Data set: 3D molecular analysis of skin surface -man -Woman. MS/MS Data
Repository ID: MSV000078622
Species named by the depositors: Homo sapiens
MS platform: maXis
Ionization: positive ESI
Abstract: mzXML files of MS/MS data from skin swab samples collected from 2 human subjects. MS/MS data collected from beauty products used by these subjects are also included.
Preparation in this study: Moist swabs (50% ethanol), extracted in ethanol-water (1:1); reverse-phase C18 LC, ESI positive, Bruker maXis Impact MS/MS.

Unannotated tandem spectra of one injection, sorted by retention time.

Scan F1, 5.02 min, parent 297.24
over 50%:
297.24
10 to 50%:
95.56 / 130.99 / 164.03 / 219.20 / 255.28 / 259.58 / 269.09 / 297.16 / 297.34
up to 10%:
124.90 / 156.91 / 205.46 / 238.54 / 239.24 / 244.08 / 274.84 / 296.96 / 297.63

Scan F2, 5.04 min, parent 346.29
over 50%:
346.29
10 to 50%:
90.57 / 100.54 / 116.11 / 163.07 / 174.15 / 180.05 / 183.84 / 209.08 / 213.19 / 230.86 / 240.91 / 277.57 / 298.92 / 320.89 / 344.22
up to 10%:
188.23 / 189.86 / 214.88 / 233.03 / 293.05 / 305.24

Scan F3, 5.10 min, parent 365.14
over 50%:
365.13
10 to 50%:
111.08 / 165.45 / 202.92 / 272.90 / 295.27 / 320.72 / 360.90 / 365.30
up to 10%:
108.02 / 147.44 / 183.74 / 191.96 / 253.22 / 278.83 / 285.22 / 286.21 / 288.20 / 347.15 / 363.17 / 364.99 / 365.54

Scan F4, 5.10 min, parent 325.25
over 50%:
325.27
10 to 50%:
137.23 / 160.27 / 161.10 / 177.91 / 213.07 / 247.91 / 253.44 / 263.98 / 265.15 / 266.20 / 268.27 / 282.63 / 285.28 / 287.23 / 305.15 / 309.20 / 319.19 / 323.12 / 323.17

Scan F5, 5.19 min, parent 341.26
over 50%:
341.26
10 to 50%:
78.26 / 81.87 / 105.03 / 121.15 / 135.05 / 141.28 / 143.08 / 156.96 / 163.07 / 166.70 / 185.99 / 200.91 / 221.42 / 276.99 / 292.88 / 301.21 / 337.84 / 339.22 / 341.20

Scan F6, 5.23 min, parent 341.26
over 50%:
341.27
10 to 50%:
89.14 / 105.04 / 106.03 / 162.37 / 164.08 / 184.04 / 212.03 / 227.53 / 233.76 / 247.98 / 261.74 / 292.69 / 292.92 / 313.21 / 321.19 / 321.88 / 323.21 / 339.12 / 339.22 / 339.27 / 341.35

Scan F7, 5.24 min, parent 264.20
over 50%:
97.99 / 129.06 / 135.00 / 136.38 / 264.19
10 to 50%:
98.29 / 198.99 / 223.13 / 249.15 / 262.11 / 264.14

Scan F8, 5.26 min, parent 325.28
over 50%:
325.27
10 to 50%:
123.68 / 234.96 / 255.06 / 261.91 / 263.95 / 267.27 / 285.28 / 303.57 / 323.21 / 325.17 / 325.21

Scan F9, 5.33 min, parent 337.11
over 50%:
337.10
10 to 50%:
222.83 / 306.13 / 335.18
up to 10%:
225.06 / 280.06 / 298.93 / 317.31 / 334.11 / 334.19 / 334.49 / 335.42 / 337.28

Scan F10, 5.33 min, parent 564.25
over 50%:
317.84 / 337.12 / 371.54 / 443.30 / 447.16 / 486.29 / 490.32 / 501.26 / 508.11 / 538.30 / 564.24
10 to 50%:
301.20 / 439.26 / 475.76 / 484.28 / 562.40

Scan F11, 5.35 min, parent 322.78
over 50%:
210.08 / 215.15 / 265.01 / 285.28 / 301.02 / 304.29 / 305.26 / 305.75 / 306.17 / 313.77 / 321.05 / 321.10 / 323.15
10 to 50%:
283.02 / 300.93

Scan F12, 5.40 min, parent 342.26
over 50%:
91.94 / 117.26 / 204.16 / 220.21 / 255.06 / 258.95 / 296.30 / 325.26 / 342.27
10 to 50%:
154.73 / 209.87 / 213.15 / 230.95 / 340.26
up to 10%:
127.49

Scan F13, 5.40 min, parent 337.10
over 50%:
337.11
10 to 50%:
158.95 / 274.06 / 286.18 / 310.87
up to 10%:
132.99 / 135.06 / 277.14 / 290.10 / 335.20 / 337.28

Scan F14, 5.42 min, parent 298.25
over 50%:
95.98 / 126.69 / 155.76 / 223.08 / 229.59 / 238.99 / 252.23 / 258.24 / 279.23 / 283.02 / 298.24
10 to 50%:
125.10 / 136.35 / 179.40 / 189.10 / 189.13 / 294.59 / 296.16 / 296.30 / 297.95 / 298.13
up to 10%:
169.80

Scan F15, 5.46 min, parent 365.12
over 50%:
365.14
10 to 50%:
135.05 / 205.63 / 226.95 / 232.24 / 242.94 / 253.22 / 297.24 / 352.35
up to 10%:
125.33 / 175.91 / 186.45 / 195.12 / 198.97 / 225.16 / 254.21 / 266.92 / 283.13 / 299.99 / 317.89 / 338.73 / 363.25

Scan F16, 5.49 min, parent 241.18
over 50%:
241.18
10 to 50%:
79.92 / 116.52 / 134.19 / 139.15 / 151.08 / 160.99 / 188.94 / 200.39 / 202.86 / 212.92 / 220.67 / 223.96 / 224.10 / 227.93 / 228.17 / 239.09 / 239.15 / 239.17 / 241.07 / 241.15
up to 10%:
234.33

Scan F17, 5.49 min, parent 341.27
over 50%:
341.26
10 to 50%:
105.03 / 149.05 / 215.73 / 216.00 / 281.18 / 292.81 / 341.55

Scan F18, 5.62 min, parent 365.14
over 50%:
365.13
10 to 50%:
131.06 / 160.93 / 194.68 / 203.07 / 230.89 / 250.15 / 253.21 / 282.82 / 347.32 / 364.92 / 365.18
up to 10%:
87.82 / 360.51 / 365.24

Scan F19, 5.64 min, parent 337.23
over 50%:
337.11 / 337.23
10 to 50%:
108.67 / 135.05 / 199.21
up to 10%:
135.67 / 177.20 / 213.11 / 238.24 / 252.75 / 253.91 / 281.95 / 292.04 / 295.17 / 296.13 / 313.16 / 314.10 / 319.29 / 332.69 / 335.18 / 337.17 / 337.50

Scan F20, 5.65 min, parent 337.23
over 50%:
337.10 / 337.23
10 to 50%:
151.02 / 194.05 / 199.72 / 227.98 / 259.77 / 279.29 / 292.90 / 300.77 / 321.22
up to 10%:
113.29 / 167.24 / 169.05 / 172.92 / 225.11 / 253.31 / 268.72 / 300.23 / 308.89 / 319.28 / 337.31

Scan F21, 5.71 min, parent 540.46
over 50%:
297.24
10 to 50%:
99.98 / 221.92 / 229.14 / 230.82 / 261.83 / 266.21 / 267.22 / 295.14 / 296.22 / 297.29 / 298.25 / 388.22 / 442.47 / 480.47 / 494.78
up to 10%:
108.20 / 218.49 / 294.98 / 300.33 / 416.00 / 454.33

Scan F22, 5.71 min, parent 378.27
over 50%:
266.21
10 to 50%:
267.21 / 269.21 / 350.21
up to 10%:
104.44 / 111.34 / 135.06 / 136.05 / 174.06 / 209.75 / 254.68 / 256.03 / 266.55 / 268.21 / 269.09 / 269.15 / 282.17 / 298.83 / 363.28 / 365.66 / 376.34 / 378.26

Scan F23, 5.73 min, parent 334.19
over 50%:
266.21
10 to 50%:
77.50 / 194.04 / 207.20 / 233.78 / 255.81 / 262.22 / 264.35 / 267.21 / 268.20 / 268.98 / 270.17 / 270.45 / 275.13 / 299.24 / 300.19 / 314.18 / 332.21
up to 10%:
266.84 / 267.18

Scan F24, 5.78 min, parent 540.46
over 50%:
297.24
10 to 50%:
84.08 / 127.65 / 270.84 / 295.12 / 297.03 / 297.07 / 297.13 / 298.24 / 299.25 / 301.14 / 495.11
up to 10%:
186.59 / 208.47 / 259.63 / 266.21 / 267.99 / 297.17 / 298.03 / 299.19 / 299.56 / 317.88

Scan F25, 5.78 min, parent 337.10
over 50%:
337.11
10 to 50%:
149.94 / 229.11 / 307.04 / 317.31 / 321.22 / 335.23 / 337.31
up to 10%:
128.02 / 335.18 / 336.88

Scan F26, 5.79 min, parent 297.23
over 50%:
297.24
up to 10%:
115.31 / 140.92 / 149.32 / 152.95 / 158.96 / 161.07 / 166.00 / 185.14 / 186.34 / 210.15 / 217.08 / 220.91 / 221.99 / 235.94 / 257.25 / 258.24 / 258.26 / 264.10 / 288.40 / 295.19 / 295.24

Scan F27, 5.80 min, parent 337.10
over 50%:
337.10
10 to 50%:
156.94 / 170.95 / 185.90 / 254.26 / 319.28 / 335.23 / 337.23
up to 10%:
191.96 / 258.10

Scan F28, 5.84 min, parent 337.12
over 50%:
337.10
10 to 50%:
154.31 / 167.13 / 177.06 / 186.92 / 297.98 / 313.75 / 333.22 / 335.22 / 337.01 / 337.19 / 337.23
up to 10%:
214.02 / 225.15 / 263.15 / 293.24 / 332.13 / 335.14

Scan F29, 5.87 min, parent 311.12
over 50%:
311.13
10 to 50%:
142.94
up to 10%:
84.06 / 98.12 / 102.63 / 124.26 / 126.27 / 132.07 / 144.93 / 170.99 / 181.06 / 209.19 / 218.49 / 230.89 / 250.58 / 254.22 / 260.72 / 267.98 / 274.54 / 304.75 / 309.13 / 311.17

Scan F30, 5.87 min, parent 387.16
over 50%:
305.11 / 323.12 / 341.14
10 to 50%:
81.01 / 154.93 / 154.95 / 172.93 / 208.16 / 274.82 / 285.12 / 308.85 / 325.15 / 341.76 / 342.14 / 344.12 / 346.12 / 364.14 / 366.18 / 367.18 / 372.90 / 382.16 / 385.29

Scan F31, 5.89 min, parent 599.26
over 50%:
599.27
10 to 50%:
142.93 / 144.94 / 310.27 / 310.61 / 311.13 / 313.13 / 366.13 / 431.04 / 486.04
up to 10%:
89.48 / 105.28 / 164.92 / 277.45 / 313.48 / 432.09 / 448.53 / 530.15 / 597.40 / 599.45

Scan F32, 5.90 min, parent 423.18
over 50%:
311.12 / 312.12
10 to 50%:
136.92 / 173.21 / 311.95 / 313.11 / 314.13 / 324.06 / 382.16 / 384.89 / 407.13 / 421.18 / 421.35 / 423.30 / 423.33 / 423.41

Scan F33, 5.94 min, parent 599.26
over 50%:
599.26
10 to 50%:
308.86 / 308.96 / 311.13 / 312.11 / 313.12 / 327.10 / 356.09 / 365.12 / 379.81 / 393.10 / 453.77 / 464.07 / 569.13 / 576.98
up to 10%:
142.94 / 325.17 / 497.70 / 555.05 / 599.08

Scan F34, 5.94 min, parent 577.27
over 50%:
311.13 / 312.13
10 to 50%:
146.21 / 149.35 / 213.78 / 220.19 / 220.41 / 327.32 / 337.11 / 338.82 / 437.23 / 509.07 / 516.08 / 537.11 / 577.11
up to 10%:
123.39

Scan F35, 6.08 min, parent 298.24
over 50%:
298.24
10 to 50%:
85.49 / 101.25 / 110.54 / 153.39 / 156.24 / 161.34 / 203.62 / 213.95 / 239.24 / 250.88 / 257.25 / 259.22 / 261.47 / 293.57 / 296.21 / 296.24 / 296.27
up to 10%:
116.10 / 161.01 / 211.10 / 298.57

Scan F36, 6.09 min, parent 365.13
over 50%:
365.13
10 to 50%:
107.97 / 149.38 / 151.88 / 175.99 / 233.18 / 251.57 / 282.90 / 300.76 / 316.96 / 319.35 / 320.34 / 344.37 / 363.25 / 365.28
up to 10%:
179.49 / 191.00

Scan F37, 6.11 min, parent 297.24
over 50%:
297.24
10 to 50%:
112.12 / 113.14 / 158.33 / 193.15 / 211.10 / 220.31 / 229.02 / 239.24 / 244.92 / 257.24 / 279.00 / 297.11 / 297.33
up to 10%:
84.99 / 112.98 / 139.01 / 179.08 / 182.22 / 188.10 / 257.26 / 262.95

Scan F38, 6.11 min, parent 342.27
over 50%:
163.08 / 164.09 / 234.28 / 277.18 / 299.17 / 300.11 / 326.30 / 340.12 / 342.27

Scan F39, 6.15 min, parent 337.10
over 50%:
337.10
10 to 50%:
261.10
up to 10%:
95.78 / 113.27 / 114.96 / 135.05 / 193.06 / 197.91 / 250.04 / 252.21 / 260.97 / 272.13 / 272.49 / 279.27 / 298.25 / 319.29 / 321.21 / 321.32 / 334.37 / 335.15 / 335.18 / 337.20

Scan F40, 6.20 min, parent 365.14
over 50%:
365.13
10 to 50%:
143.81 / 184.60 / 224.24 / 226.31 / 226.95 / 253.22 / 302.99 / 317.47 / 343.65 / 346.92 / 363.18 / 363.60
up to 10%:
135.05 / 179.07 / 239.86 / 306.29 / 325.19 / 338.13 / 339.21 / 347.31 / 350.00

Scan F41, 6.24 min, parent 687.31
over 50%:
687.32
10 to 50%:
79.50 / 107.15 / 142.94 / 328.89 / 355.15 / 356.16 / 357.18 / 358.17 / 493.12 / 499.35 / 555.07 / 637.90 / 681.41 / 685.26 / 687.39
up to 10%:
310.93 / 346.94 / 358.28 / 444.17 / 579.36 / 621.08

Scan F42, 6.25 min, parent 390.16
over 50%:
243.16 / 349.13 / 367.14
10 to 50%:
93.62 / 98.98 / 140.05 / 144.98 / 166.42 / 202.97 / 225.14 / 226.15 / 231.12 / 241.14 / 269.17 / 278.89 / 281.25 / 287.20 / 289.20 / 349.19 / 368.15 / 370.13 / 385.15

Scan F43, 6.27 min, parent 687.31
over 50%:
355.15 / 687.31
10 to 50%:
109.85 / 142.94 / 241.56 / 355.77 / 356.16 / 357.14 / 411.09 / 466.88 / 548.86 / 565.39 / 605.37 / 605.42 / 607.35 / 635.42 / 645.98 / 649.77 / 687.38
up to 10%:
237.54 / 359.27 / 683.06

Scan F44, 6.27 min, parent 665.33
over 50%:
355.15
10 to 50%:
356.16 / 366.15 / 663.44
up to 10%:
125.78 / 127.96 / 134.66 / 142.94 / 182.95 / 275.19 / 278.21 / 323.22 / 354.41 / 357.14 / 359.43 / 373.18 / 424.15 / 518.86 / 538.21 / 599.16 / 643.10 / 663.35

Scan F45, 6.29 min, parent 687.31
over 50%:
355.15
10 to 50%:
116.31 / 142.94 / 195.22 / 269.20 / 277.22 / 294.88 / 353.22 / 356.16 / 358.15 / 421.23 / 450.28 / 492.69 / 516.78 / 535.42 / 549.85 / 555.84 / 621.39 / 687.32 / 687.53
up to 10%:
145.01 / 496.82

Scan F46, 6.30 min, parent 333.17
over 50%:
253.21
10 to 50%:
96.53 / 136.06 / 143.63 / 151.59 / 253.18 / 254.22 / 265.00 / 333.22
up to 10%:
225.19 / 241.96 / 250.23 / 253.27 / 253.41 / 314.23 / 316.20 / 331.24

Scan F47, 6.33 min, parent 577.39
over 50%:
577.39
10 to 50%:
337.10 / 419.23 / 488.58 / 577.77
up to 10%:
128.11 / 166.00 / 197.55 / 281.17 / 304.76 / 342.96 / 355.15 / 379.10 / 434.04 / 481.44 / 522.63 / 527.32 / 557.13 / 557.42 / 569.09 / 575.84 / 577.65

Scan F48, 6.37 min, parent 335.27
over 50%:
127.75 / 169.05 / 177.11 / 218.91 / 260.80 / 278.16 / 310.34 / 335.27 / 335.31
10 to 50%:
84.27 / 105.36 / 181.08 / 218.79 / 222.85 / 224.16 / 256.69 / 263.97 / 276.49 / 320.29 / 332.35 / 335.18 / 335.21

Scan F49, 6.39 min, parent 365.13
over 50%:
365.13
10 to 50%:
94.21 / 224.83 / 234.11 / 322.42 / 338.43
up to 10%:
332.20 / 362.11

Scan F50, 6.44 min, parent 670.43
over 50%:
399.18
10 to 50%:
104.10 / 133.02 / 142.94 / 256.44 / 269.19 / 310.20 / 312.27 / 397.21 / 400.19 / 401.18 / 454.17 / 461.92 / 545.37
up to 10%:
159.25 / 254.25 / 267.19 / 285.67 / 319.22 / 399.34 / 440.20 / 535.17

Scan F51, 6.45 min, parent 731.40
over 50%:
297.24 / 298.24 / 377.19
10 to 50%:
117.82 / 161.65 / 162.94 / 211.18 / 230.55 / 233.53 / 236.39 / 353.20 / 378.20 / 379.19 / 399.19 / 457.14 / 458.14 / 460.13 / 461.14 / 465.15 / 571.51 / 688.44 / 688.93

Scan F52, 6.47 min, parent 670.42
over 50%:
399.18
10 to 50%:
100.16 / 142.94 / 150.34 / 179.54 / 243.16 / 399.83 / 400.18 / 401.18 / 401.26 / 402.18 / 468.17 / 535.16
up to 10%:
223.00 / 226.16 / 321.22 / 336.33 / 396.54 / 399.41 / 402.91 / 570.46 / 572.47

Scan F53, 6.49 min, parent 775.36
over 50%:
399.18 / 775.37
10 to 50%:
128.73 / 142.94 / 144.93 / 284.89 / 288.20 / 294.25 / 332.96 / 340.78 / 365.91 / 394.86 / 398.85 / 400.17 / 402.17 / 424.90 / 425.20 / 435.15 / 461.17 / 535.18 / 735.36 / 739.93

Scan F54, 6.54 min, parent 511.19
over 50%:
443.20
10 to 50%:
87.00 / 132.95 / 144.94 / 206.19 / 282.73 / 294.46 / 327.64 / 363.24 / 392.27 / 400.18 / 405.21 / 437.18 / 444.21 / 445.21 / 451.18 / 475.26 / 508.17 / 508.42 / 509.16 / 511.18 / 511.28

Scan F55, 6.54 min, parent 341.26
over 50%:
341.27
10 to 50%:
145.34 / 163.08 / 182.46 / 249.26 / 305.40 / 341.06 / 341.13
up to 10%:
102.39 / 120.47 / 147.50 / 151.95 / 220.33 / 238.27 / 242.92 / 305.13 / 339.13

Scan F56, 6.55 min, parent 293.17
over 50%:
293.17
10 to 50%:
160.14 / 181.09 / 247.96 / 293.10
up to 10%:
84.74 / 101.66 / 185.36 / 273.21 / 275.25 / 291.49 / 293.13 / 293.36

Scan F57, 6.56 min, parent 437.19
over 50%:
421.22 / 437.19
10 to 50%:
94.06 / 119.43 / 221.13 / 223.14 / 223.17 / 225.15 / 227.61 / 241.14 / 243.16 / 261.18 / 268.16 / 269.18 / 287.19 / 300.22 / 325.27 / 341.26 / 357.23 / 360.57 / 367.69 / 397.26

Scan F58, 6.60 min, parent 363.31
over 50%:
195.12 / 363.31
10 to 50%:
77.38 / 83.32 / 89.41 / 113.12 / 133.09 / 136.76 / 152.10 / 193.41 / 199.97 / 257.26 / 301.29 / 331.17
up to 10%:
214.07

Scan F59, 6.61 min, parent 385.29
over 50%:
199.18 / 385.29
10 to 50%:
182.00 / 281.42 / 307.68 / 342.15 / 380.12 / 383.26 / 385.17

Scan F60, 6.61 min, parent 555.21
over 50%:
487.23
10 to 50%:
75.40 / 142.95 / 229.14 / 269.27 / 445.22 / 475.27 / 488.23 / 489.23 / 491.10 / 504.33 / 553.36 / 555.23
up to 10%:
213.19 / 407.27 / 413.14 / 435.21 / 445.13 / 475.12 / 489.27 / 490.23 / 550.18

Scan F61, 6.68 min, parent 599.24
over 50%:
531.26
10 to 50%:
532.26 / 599.25
up to 10%:
100.99 / 142.93 / 177.05 / 185.43 / 194.04 / 336.21 / 363.24 / 383.26 / 411.30 / 411.36 / 443.21 / 451.29 / 458.29 / 466.24 / 487.24 / 488.22 / 533.26 / 557.05 / 599.02

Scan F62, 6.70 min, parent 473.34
over 50%:
473.34
10 to 50%:
278.13 / 312.41 / 470.63
up to 10%:
156.35 / 164.63 / 189.39 / 211.14 / 251.80 / 287.27 / 310.37 / 321.30 / 340.15 / 345.33 / 346.83 / 394.16 / 410.19 / 451.22 / 455.28 / 470.38 / 471.21 / 473.25

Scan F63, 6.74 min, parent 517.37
over 50%:
517.37
10 to 50%:
143.00 / 184.12 / 337.13 / 471.35 / 499.59 / 507.49
up to 10%:
412.85 / 497.36 / 497.91 / 517.46
